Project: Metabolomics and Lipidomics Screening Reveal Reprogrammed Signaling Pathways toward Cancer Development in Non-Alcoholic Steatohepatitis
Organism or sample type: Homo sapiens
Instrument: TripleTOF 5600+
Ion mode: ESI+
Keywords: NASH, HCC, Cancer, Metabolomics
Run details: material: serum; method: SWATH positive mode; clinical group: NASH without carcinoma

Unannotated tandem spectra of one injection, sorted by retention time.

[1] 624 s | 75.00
59.0507 999
53.0014 150
53.0353 78
60.0507 78
69.0421 76

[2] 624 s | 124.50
118.0842 999
58.0637 727
59.0475 240
59.0711 211
65.0367 170
70.0645 108
107.0709 91
91.0539 90
77.0370 88
114.0664 84
121.0266 83
72.0790 80
55.0529 75
73.0642 73
122.0942 62
117.0528 52
57.0532 48
94.0372 46
121.0741 45
100.0712 44
56.0521 42
89.0547 41

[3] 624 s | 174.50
149.0251 999
162.1134 901
135.0455 725
163.0410 525
170.0995 457
105.0704 373
157.0932 333
91.0539 305
158.0996 277
156.0842 276
109.0692 270
107.0498 268
120.0816 250
135.1060 248
103.0428 248
123.1203 235
164.1180 223
117.0623 222
93.0648 220
169.0904 218
163.1198 213
161.0974 212
153.1287 205
151.0266 204
150.0287 196
128.0587 181
95.0577 179
160.0923 174

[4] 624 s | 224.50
205.1597 999
149.0238 602
159.0671 387
220.1841 331
165.0577 314
73.0653 314
219.1755 285
207.1628 260
93.0702 217
214.0891 216
217.1067 195
145.1018 192
208.1071 191
177.0570 173
181.0839 170
219.0599 165
119.0498 151
91.0541 150
206.1603 147
209.1132 144
161.0912 141
143.0795 133
207.0292 130
218.1587 129
204.1490 129
77.0381 128
129.0669 127
141.0011 121

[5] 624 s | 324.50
301.1194 999
283.1063 832
255.1109 775
241.0964 654
201.0453 374
227.1143 235
240.0884 213
212.0930 189
305.0927 184
302.1216 183
284.1082 161
245.0732 142
256.1133 124
226.0752 122
213.1001 117
309.2291 114
242.0975 100
198.0772 99
317.1125 90
112.8934 85
313.1317 80
301.0653 79
197.0739 79
307.2454 75
307.0964 73
303.1333 73
207.0325 72
211.1036 72

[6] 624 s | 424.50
133.0856 999
185.1151 929
420.2650 905
295.1009 899
89.0605 765
420.7709 750
409.1944 570
410.2030 552
177.1109 543
221.0887 494
415.2571 490
207.0324 454
149.0262 446
398.2557 431
112.8977 390
413.2159 389
401.2471 365
409.0492 351
403.1752 349
421.2584 340
415.1874 339
421.1685 339
412.2341 321
337.1935 320
235.1256 319
404.2266 317
413.1683 303
399.2568 300

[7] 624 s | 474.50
341.0166 999
445.1168 936
429.0874 835
221.0827 459
133.0857 431
446.1261 385
369.1223 366
342.0176 344
459.2793 325
453.2133 288
430.0948 287
447.1160 286
295.1060 275
147.0637 265
431.0875 258
207.0328 246
463.2953 244
461.0871 236
464.1961 231
461.2431 231
320.2553 228
343.0150 214
458.2540 211
441.3122 209
442.2729 202
288.1578 197
201.1108 188
471.3030 185

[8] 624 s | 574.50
565.2453 999
133.0830 445
569.2953 409
560.3169 406
331.2256 314
551.2744 290
564.3450 270
567.2469 236
571.2369 226
561.3158 224
235.0952 219
566.2402 210
177.1109 198
89.0577 193
349.2354 193
553.2645 170
554.2477 170
543.2870 168
555.2310 165
221.0840 163
572.3240 158
570.2839 157
137.0584 155
562.3237 147
559.2819 146
415.2433 138
563.2466 137
557.2033 136

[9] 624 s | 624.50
610.1868 999
315.0540 956
217.0183 791
355.0713 765
611.1840 618
285.0449 558
612.1848 480
133.0863 410
619.4959 409
617.4691 333
613.3275 316
221.0850 280
613.1814 272
615.4456 268
356.0762 260
281.0562 256
608.3682 249
177.1124 249
235.0952 247
605.2538 244
267.0028 243
357.0697 231
620.4989 231
612.3428 220
595.3630 191
604.3520 188
568.2012 175
611.2913 173

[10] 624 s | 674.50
669.3044 999
573.1553 899
589.1323 840
657.3503 836
663.4185 798
653.3051 779
655.3178 757
664.4020 734
654.3556 702
355.1241 681
651.2946 627
429.0880 539
671.3112 533
133.0860 527
652.4179 512
574.1548 492
575.1362 480
554.1882 471
670.3220 467
665.2480 464
177.1117 450
660.3416 386
656.3896 384
654.2679 372
341.0249 369
590.1417 363
659.3361 360
653.4121 359

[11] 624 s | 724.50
713.3378 999
717.3576 976
705.2672 735
708.4379 724
701.3535 709
714.3685 614
371.0995 614
706.4329 589
707.0462 540
177.0968 510
717.7640 506
707.4295 502
703.3603 451
699.2809 427
698.7830 426
708.2526 406
691.4037 400
721.2667 397
720.4031 384
722.2735 360
702.3597 355
709.3188 343
709.4270 343
706.2045 331
699.7780 317

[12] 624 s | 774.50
757.4119 999
752.4743 971
768.4924 953
758.4019 817
751.4702 642
757.3477 633
761.3873 621
758.2164 620
753.4564 551
767.3951 516
760.4041 501
769.3525 492
772.3865 478
760.2273 460
753.3380 446
766.4702 438
771.3451 426
770.3195 425
768.8557 411
754.4674 393
770.4873 384
751.8204 382
735.4308 376
766.2178 370
764.6692 369
767.2645 368
764.4252 368
762.8750 367

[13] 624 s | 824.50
817.4186 999
812.5176 508
818.4323 493
801.4271 396
802.4159 281
819.4331 258
815.3961 252
803.4112 242
813.5375 221
804.3790 220
801.9014 206
812.9217 199
809.3226 194
813.1108 194
808.4322 190
810.2973 185
806.4235 181
814.3569 176
819.3087 173
814.5101 172
816.5172 169
805.4233 167
803.3240 163
820.4496 160
811.4833 155
807.3229 150
803.8882 149

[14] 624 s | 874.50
856.5407 999
861.5107 908
852.5136 482
857.5397 452
870.5378 450
851.3281 419
868.5115 343
863.3629 335
851.5093 327
862.5184 298
853.5057 297
851.9333 290
866.3304 286
865.5399 285
839.5242 282
860.5351 280
871.3807 273
854.5319 265
866.6772 259
857.1440 241
871.1346 231
860.9466 230
858.3405 229
871.7283 224
857.3412 223
863.4735 218
866.5291 218
869.5272 218

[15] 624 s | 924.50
921.5126 999
905.5481 511
905.3770 474
906.5257 469
922.5466 381
907.3264 370
922.4820 368
921.3648 344
909.3673 341
904.4518 334
902.3629 328
907.5385 291
898.5714 285
900.5748 279
920.7591 262
902.5530 260
914.5623 257
918.7306 250
911.5496 238
903.5401 237
904.9715 237
904.5571 218
905.9556 218
917.5469 214
903.4592 212
911.3812 206
908.3568 201
905.1630 201

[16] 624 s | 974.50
967.3829 999
960.3710 914
969.5756 878
953.4154 803
971.3770 796
972.5649 756
971.8007 754
964.5903 711
960.0974 639
954.5795 610
972.3475 605
970.0435 604
966.9362 601
970.5890 590
960.8143 587
950.5883 568
958.5830 559
953.1022 558
957.9947 557
971.9991 550
966.7363 549
963.5822 547
966.5619 546
958.7266 545
952.3978 531
953.5811 528
969.4053 519
959.1016 519

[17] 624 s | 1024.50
1021.4670 999
1001.4582 992
1011.4012 936
1014.0847 864
1013.6684 863
1014.4801 805
1002.5878 766
1019.6196 764
1018.4699 686
1022.4811 674
1016.1093 640
1004.0020 637
1013.4739 613
1008.2518 608
1022.0981 581
1022.2670 581
1013.8787 580
964.2478 567
964.4515 565
1012.4072 565
1018.6176 565
1012.6116 564
1016.6177 550
1005.4498 533
964.0647 523
1017.3844 522
1004.9918 503
1006.2600 488

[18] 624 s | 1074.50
1065.5609 999
1064.1179 635
1055.0579 633
1062.0051 602
1067.4404 601
1059.0532 563
1060.8456 547
1052.8743 542
1056.4335 541
1059.6370 529
1060.6433 526
1052.1293 525
1054.6176 525
1069.6005 512
1067.6917 492
1050.6312 489
1069.0950 476
1064.3770 473
1054.4268 471
1051.4281 470
1071.4320 458
1058.2750 437
1054.8923 433
1044.3723 430
1062.5015 420
1068.0269 401
1072.6840 401
1047.6766 396

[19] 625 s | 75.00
59.0506 999
69.0449 146
53.0011 134
61.0378 75
72.0784 74
53.0379 67
60.0480 61
56.0476 55
67.0394 52
58.0684 50
70.0660 46

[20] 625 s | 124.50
118.0866 999
58.0656 515
59.0726 251
65.0390 140
59.0491 135
121.0307 117
72.0813 101
114.0860 82
70.0651 77
73.0646 70
91.0551 66
119.0879 62
77.0398 61
122.0985 60
79.0559 59
55.0538 53
67.0559 45
103.0514 45
93.0569 43
100.0765 42
84.0438 41

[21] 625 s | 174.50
149.0244 999
162.1146 898
135.0444 613
130.0662 330
170.0920 312
163.0405 300
163.1276 279
103.0452 260
133.0642 252
133.0949 252
161.0984 250
131.0782 243
157.0934 212
145.0792 204
159.0681 199
84.9601 191
93.0647 179
77.0389 177
120.0818 167
73.0663 159
160.1004 159
162.0704 153
102.0926 143
143.0807 143
171.1497 142
117.0584 142
107.0785 135
152.1503 134

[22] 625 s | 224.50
149.0232 999
165.0522 590
159.0648 473
205.1594 471
219.1691 418
195.1065 370
220.1802 290
206.1645 280
93.0691 273
73.0640 266
222.1122 257
121.0250 222
183.0983 218
181.0861 218
77.0373 213
121.0977 209
207.1650 199
203.0543 197
140.9995 192
161.0938 190
187.0794 189
137.0943 188
91.0524 187
119.0474 182
148.1074 181
217.1066 178
163.1122 176
133.0969 173

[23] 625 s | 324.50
301.1215 999
283.1100 963
255.1142 680
241.0968 457
201.0453 322
302.1264 257
305.0960 202
284.1168 195
256.1171 183
245.0737 172
226.0762 117
309.2280 108
227.1154 101
211.0873 95
310.1953 95
212.0967 93
213.1033 93
315.1299 91
301.0748 88
240.0922 87
198.0845 82
321.1330 80
133.0880 79
242.1000 74
317.1074 72
195.1126 70
285.1283 68
59.0547 67

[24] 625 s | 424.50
421.2266 999
409.1866 822
413.2550 813
133.0843 717
420.2677 699
207.0314 500
405.1624 495
415.2597 467
415.1423 465
221.0820 455
177.1117 431
223.0844 413
209.0361 398
341.0195 380
407.1576 379
299.1339 365
419.1877 348
409.0548 345
112.8956 344
306.7444 338
404.2200 328
399.2463 327
416.2396 323
403.1660 320
385.1608 311
401.1869 305
239.1585 300
89.0573 288

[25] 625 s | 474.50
341.0177 999
445.1194 855
429.0863 617
369.1227 504
447.1134 393
453.2077 383
221.0819 360
446.1208 358
147.0642 292
133.0853 291
459.2814 281
456.2460 280
342.0230 280
207.0310 272
464.1885 270
177.1139 255
295.0996 249
455.1811 239
430.0938 238
296.1060 217
442.2768 213
370.1226 200
281.0508 193
288.1571 190
461.0816 176
89.0595 173
343.0113 172
459.1701 164

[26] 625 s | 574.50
565.2608 999
564.3568 937
553.2777 778
569.2351 777
133.0837 711
567.2676 699
560.3036 659
551.2632 611
89.0579 515
563.2420 509
235.0956 483
205.0838 481
561.3199 472
331.2269 457
561.2422 394
221.0810 375
547.3270 355
313.2158 353
349.2375 351
563.3076 347
555.2502 332
239.1474 324
566.3525 300
557.3374 284
295.2011 279
562.3231 273
565.3541 260
131.0714 260

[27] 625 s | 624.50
610.1894 999
315.0537 830
611.1871 726
355.0739 588
217.0181 584
612.1852 577
285.0415 412
608.3868 373
235.0959 319
133.0861 312
613.1786 300
617.4773 279
612.3602 261
356.0735 222
611.3425 217
221.0844 211
301.0435 204
595.3462 186
89.0598 178
609.3888 177
357.0624 174
205.0866 171
455.1062 167
619.4827 152
618.4753 152
568.1982 150
177.1134 147
508.1079 142

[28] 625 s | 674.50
669.3154 999
653.3370 719
355.1219 677
659.3464 572
662.3953 565
133.0843 528
589.1327 487
657.3527 475
429.0836 456
177.1025 432
668.3456 418
654.2775 414
671.3257 380
652.4006 364
655.2692 364
573.1636 360
449.0801 359
656.3681 356
355.0694 335
667.2953 329
661.3621 328
309.1758 319
301.0374 308
339.0739 291
515.0369 280
657.2462 277
397.1218 276
651.3052 265

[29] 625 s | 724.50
701.3716 999
713.3414 703
708.4318 630
717.3546 608
371.0971 469
718.3782 452
706.4050 431
698.7857 386
722.4143 374
393.0779 354
707.0652 345
531.0117 329
691.4072 325
719.7111 312
702.3851 310
709.2750 302
718.2637 295
710.4392 294
707.4104 293
709.7841 285
699.2711 282
709.4330 277
703.3706 275
716.3473 269
715.3541 269
711.3347 269
721.3776 262
714.4147 260

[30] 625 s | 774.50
752.4581 999
771.3752 975
761.3869 920
757.3588 742
758.4029 703
766.4520 670
755.3469 656
757.4197 619
759.2286 573
753.4467 569
768.4849 543
765.4561 542
735.4365 509
752.3317 505
772.3975 501
769.3149 477
761.2502 455
762.4347 455
751.3165 408
768.6835 400
758.2239 389
736.4364 380
767.3365 378
768.3549 345
760.9651 343
753.3083 333
762.3030 325
752.2513 321

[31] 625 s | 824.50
817.4219 999
818.4219 418
812.5299 223
801.4080 221
824.5049 205
803.3740 199
816.3134 166
809.3306 166
805.4344 158
813.5152 152
801.4589 146
820.4168 140
821.5009 140
802.4474 135
820.3214 132
814.5089 125
808.8162 124
813.3090 121
805.3367 120
814.7083 117
813.1471 113
819.4549 110
803.6661 109
821.3440 106
812.9095 106
807.4947 105

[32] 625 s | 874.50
856.5448 999
852.5158 726
857.5476 641
854.5192 583
870.9737 538
861.5139 506
853.3296 445
869.5403 436
868.5164 406
853.5274 396
855.4126 388
862.5016 354
850.5046 343
868.9562 333
854.7461 330
863.5333 326
856.2916 322
866.3176 310
860.9434 296
860.5306 296
854.3347 287
859.4943 281
864.3918 281
858.5447 273
852.3356 273
851.7239 272
865.7086 268
860.3447 267

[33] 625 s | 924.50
921.4966 999
922.4974 599
904.9603 520
917.3593 410
901.5624 401
905.5513 388
905.1659 387
902.5540 354
900.7651 328
916.2339 324
904.3802 309
915.0529 303
907.3724 301
905.3519 276
903.5255 275
912.1790 270
903.3716 269
904.5693 263
912.5355 257
905.7679 256
900.5881 249
901.3527 235
918.3873 231
913.7933 231
909.3849 230
909.1384 224

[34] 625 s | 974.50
964.5784 999
956.3759 933
953.5696 848
972.0360 825
967.5341 791
971.6008 728
971.7546 713
948.9827 669
964.3416 644
954.9888 641
971.3878 631
965.5373 630
957.3848 594
949.5946 592
968.6038 580
955.4108 579
952.5964 574
953.3660 560
970.9925 549
960.1309 548
967.7914 548
956.9780 544
949.1826 543
946.7772 541
954.4299 529
948.5686 528
961.3605 513
951.5811 513

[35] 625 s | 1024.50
1014.0889 999
1013.4786 997
1013.6673 956
1013.8802 823
1001.6183 745
1012.5994 680
1021.8757 623
1014.2725 608
1015.8592 604
1016.4656 580
1005.4954 577
1008.6038 577
964.0557 564
1019.1783 564
1019.6184 537
1021.6672 537
1014.4849 506
1018.4819 506
1022.0837 494
1021.4792 493
1001.0104 489
1009.3837 477
1007.5168 474
1016.3573 462
1016.8384 462
1002.6083 460
1000.8154 457
1019.3925 448

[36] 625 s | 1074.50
1054.1478 999
1051.3875 934
1058.6379 900
1060.6393 818
1056.3652 759
1069.6537 702
1069.8442 702
1052.8218 699
1051.5933 698
1071.6593 666
1060.1427 660
1059.2755 636
1064.6548 621
1062.6021 620
1058.4612 599
1055.4443 599
1053.6462 598
1067.8894 583
1066.9937 561
1057.1150 560
1061.6459 559
1064.2773 558
1059.6217 541
1050.4606 538
1063.4941 523
1071.8890 522
1061.3917 522
1067.5529 522

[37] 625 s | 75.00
59.0493 999
69.0429 223
53.0018 153
60.0509 127
53.0385 89
55.0533 69
70.0639 64
56.0486 62

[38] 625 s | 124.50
118.0864 999
58.0644 859
59.0487 345
65.0370 215
59.0707 192
121.0284 180
122.0970 171
72.0806 159
119.0854 158
114.0894 154
91.0538 121
121.0831 121
70.0644 120
73.0654 105
55.0542 94
77.0373 86
57.0672 85
60.0485 82
58.0268 75
117.0692 62
79.0536 62
106.0671 58
82.0671 51
108.0820 51
85.0710 45
55.0150 45
56.0498 43
81.0320 40

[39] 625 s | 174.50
162.1121 999
149.0226 900
161.0914 455
135.0417 410
105.0703 385
107.0489 385
163.0372 340
160.0995 327
171.1482 321
163.1176 271
150.0264 268
133.0633 260
151.1037 252
67.0535 250
84.9589 245
117.0659 243
130.0632 242
77.0384 233
55.0534 229
170.1040 216
133.0245 214
79.0522 213
73.0653 205
158.0926 200
171.0987 199
172.0919 199
138.0508 194
137.0947 179

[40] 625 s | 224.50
149.0202 999
205.1599 584
159.0622 381
177.0526 309
73.0634 308
220.1801 293
165.0547 259
217.1049 257
93.0696 241
207.1648 240
219.1754 235
129.0680 215
77.0377 190
121.0644 170
203.1055 166
155.0684 164
199.1624 163
91.0527 158
206.1630 150
79.0536 138
219.0800 138
55.0535 132
219.0544 126
105.0661 123
96.9205 122
173.0790 122
158.0226 122
117.0679 117

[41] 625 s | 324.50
301.1228 999
283.1112 923
255.1149 639
241.0986 469
201.0464 344
305.0954 315
284.1129 283
302.1234 265
245.0739 182
227.1219 159
240.0963 145
256.1168 131
309.2293 118
317.1183 107
313.1350 104
212.1004 103
213.1017 102
306.2674 89
254.1089 82
199.1674 79
257.1212 76
195.1208 76
285.1223 74
226.0770 73
301.0763 72
312.1829 71
320.1685 70
287.1995 70

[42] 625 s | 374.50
371.1000 999
149.0235 871
323.0987 766
355.1299 530
372.1053 363
355.0724 316
371.2316 230
361.1629 211
370.2625 199
339.0701 199
266.9989 186
241.1415 184
365.1646 183
363.1756 177
362.2337 170
324.1100 167
129.0544 160
357.0814 153
167.0352 140
369.1393 137
199.9265 136
73.0455 131
112.8937 130
133.0884 128
345.0980 122
59.0607 118
341.0948 110
369.2383 109

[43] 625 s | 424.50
133.0833 999
409.1813 600
415.2526 547
416.1989 516
420.2664 510
417.2156 509
89.0574 450
295.1068 436
207.0312 365
419.3130 333
413.2583 330
221.0852 320
419.2346 313
177.1115 300
403.2423 287
299.1401 280
402.2602 278
131.0694 276
397.2451 267
341.0139 256
411.1470 252
410.2112 252
412.2376 251
112.8961 249
399.2103 247
342.0240 230
421.2470 226
327.2099 216

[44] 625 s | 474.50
445.1171 999
341.0178 738
429.0836 726
446.1200 404
147.0627 372
369.1172 337
342.0166 325
453.2141 322
133.0849 319
430.0905 308
464.1993 304
462.1557 303
221.0812 280
207.0292 273
320.2543 271
459.1769 268
447.1292 258
295.1022 255
463.2875 240
89.0586 234
431.0940 232
201.1105 231
457.2609 214
281.0482 213
288.1528 199
459.2930 182
441.2936 173
462.2513 171

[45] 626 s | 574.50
565.2711 999
560.3113 854
133.0865 591
235.0975 458
553.2736 416
565.2290 405
555.2883 388
569.2723 385
331.2274 372
551.2631 359
177.1132 345
547.3335 330
221.0852 292
567.3084 270
455.2448 268
313.2175 265
571.2947 262
525.2774 261
561.3231 261
349.2358 257
566.2902 252
560.6807 251
543.3014 248
557.3260 240
89.0593 236
570.3098 225
564.3528 224
568.2931 215

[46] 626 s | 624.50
610.1786 999
315.0569 755
355.0722 630
217.0187 539
612.1900 487
611.1907 435
613.3328 411
619.4902 352
133.0872 346
285.0426 312
608.3752 298
617.4843 276
613.1867 275
620.4954 233
612.3623 227
604.3667 214
235.0995 210
609.2996 203
455.1025 200
618.4836 197
177.1139 195
607.2642 187
611.2817 183
605.2693 182
356.0671 179
619.3834 177
618.3578 176
281.0543 173

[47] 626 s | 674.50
664.4044 999
589.1392 976
669.3230 926
658.3693 808
657.3329 732
648.1595 629
355.1259 584
429.0847 583
651.2828 581
650.3808 530
339.0641 498
661.2495 497
653.3157 457
654.7454 456
672.3748 452
554.1902 433
177.1030 425
659.3132 422
431.0876 421
669.0978 413
315.0509 412
670.3713 399
652.4177 395
575.1140 394
449.0822 389
669.2263 389
667.2798 374
657.3906 360

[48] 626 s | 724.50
701.3762 999
713.3361 979
717.3463 942
719.3783 903
708.4283 883
715.3473 758
707.0480 727
531.0203 710
714.3776 707
703.3688 689
699.2787 675
707.4316 590
710.2897 487
706.4257 473
709.4356 473
721.3889 440
720.3358 439
722.3291 413
371.1041 381
713.3939 347
706.3719 345
698.7897 344
702.3827 343
133.0860 340
716.3440 336
711.2439 308
709.2690 307
713.0468 307

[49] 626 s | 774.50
752.4611 999
768.4882 560
757.4297 496
772.3726 491
762.4219 487
758.2463 486
769.3627 470
761.4044 468
759.2576 438
752.3190 435
751.4636 395
763.3085 388
753.4603 386
771.3782 381
768.3598 379
764.3646 369
754.4584 357
770.4619 340
759.3804 338
760.4127 328
765.3239 320
765.1493 318
755.3408 317
767.3192 309
757.3693 298
759.9506 296
761.2981 289
763.4167 289

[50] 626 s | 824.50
817.4271 999
818.4512 411
812.5208 302
819.4319 278
803.4091 261
811.3557 236
801.3790 226
808.8294 206
806.4683 198
802.3254 198
815.4978 186
804.3440 185
805.3389 180
822.4579 177
805.4351 172
807.3198 172
810.4450 164
804.5004 158
801.4497 154
811.5093 154
815.4154 147
804.9104 145
801.3354 139
807.5071 133
803.0910 133
807.6970 128
801.8032 127
817.3346 126

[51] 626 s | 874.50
856.5469 999
861.4485 827
860.3354 738
862.5120 679
860.9376 587
853.5060 575
853.0286 525
866.3211 518
863.1371 516
852.5115 514
858.3489 485
864.4977 476
861.5175 459
870.5229 447
867.5169 446
857.5375 445
851.2868 432
863.3452 426
858.5281 413
860.5262 404
865.3538 394
859.5042 394
860.7345 385
841.5215 379
868.5310 377
859.4169 374
869.5211 367
851.5323 361
